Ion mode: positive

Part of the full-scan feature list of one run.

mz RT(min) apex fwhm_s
111.980 5.46 3.9e1 5
182.975 5.47 3.1e1 6
159.966 5.48 3.3e1 18
610.195 5.51 6.8e1 3
128.951 5.55 9.3e1 58
154.986 5.62 4.5e1 3
102.011 5.67 3.8e1 3
576.168 5.67 4.3e1 3
592.157 5.72 8.1e1 3
665.257 5.72 6.1e1 6
207.153 5.72 4.3e1 3
576.161 5.72 3.9e1 5
203.128 5.72 3.8e1 4
207.064 5.72 7.6e1 4
603.263 5.72 5.9e1 7
351.106 5.72 4.4e1 5
646.067 5.73 4.5e1 5
457.191 5.73 3.3e1 4
615.147 5.74 4.1e1 6
646.077 5.74 3.6e1 5
309.222 5.76 4.3e1 9
592.156 5.78 5.9e1 3
111.982 5.80 3.5e1 21
154.990 5.81 4.8e1 9
439.183 5.81 3.2e1 7
454.069 5.87 4.3e1 4
877.239 5.88 6.1e1 5
420.138 5.88 5.1e1 7
434.061 5.89 9.8e1 5
502.071 5.89 6.9e1 7
899.200 5.89 4.2e1 4
170.100 5.89 3.6e1 7
449.068 5.89 3.4e1 7
536.025 5.89 6.4e1 8
766.112 5.89 4.3e1 5
436.106 5.89 3.7e1 5
414.151 5.90 1.4e2 8
422.119 5.90 1.4e2 4
516.052 5.90 5.5e1 6
891.240 5.90 3.8e1 5
415.160 5.91 3.2e1 7
380.145 5.91 3.2e1 7
474.153 5.92 3.2e1 5
454.078 5.92 3.2e1 5
252.106 5.93 1.3e2 8
452.072 5.94 9.9e1 4
531.022 5.94 4.2e1 7
467.056 5.94 3.6e1 10
154.985 5.95 3.9e1 5
575.157 5.96 6.1e1 5
143.040 5.98 3.7e1 105
325.098 6.00 7.4e1 7
369.106 6.04 4.9e1 6
543.194 6.12 3.7e1 4
154.990 6.16 5.4e1 12
576.164 6.16 3.7e1 4
207.065 6.20 3.1e1 8
111.982 6.21 3.7e1 21
102.014 6.24 5.7e1 42
575.157 6.25 1.1e2 11
159.965 6.28 3.2e1 22
182.981 6.30 3.9e1 5
525.182 6.33 7.1e1 9
154.985 6.33 4.5e1 4
575.155 6.34 6.1e1 4
596.101 6.34 4.1e1 6
559.193 6.47 3.2e1 3
154.988 6.48 5.2e1 13
102.011 6.49 4.1e1 6
130.008 6.51 7.8e1 109
156.964 6.58 3.1e1 4
111.984 6.67 3.9e1 10
159.963 6.67 3.1e1 10
111.981 6.74 4.0e1 5
159.967 6.77 3.1e1 15
102.013 6.80 5.6e1 81
169.979 6.85 3.2e1 15
186.956 6.88 1.0e2 119
182.977 6.88 3.5e1 13
171.991 6.89 3.2e1 7
154.990 6.97 4.7e1 14
141.959 6.99 8.0e1 85
111.980 7.01 3.5e1 6
169.976 7.01 3.2e1 10
159.965 7.07 3.1e1 14
156.966 7.14 3.2e1 5
154.989 7.20 4.8e1 6
163.038 7.20 3.6e1 10
111.982 7.21 4.8e1 12
130.008 7.26 8.7e1 124
184.981 7.31 3.4e1 4
111.985 7.37 4.5e1 15
169.978 7.42 3.6e1 57
171.995 7.43 3.6e1 7
139.984 7.43 3.2e1 10
182.977 7.50 3.5e1 6
171.991 7.56 3.2e1 20
158.002 7.57 1.3e2 321
159.964 7.59 3.2e1 9
154.988 7.72 5.7e1 23
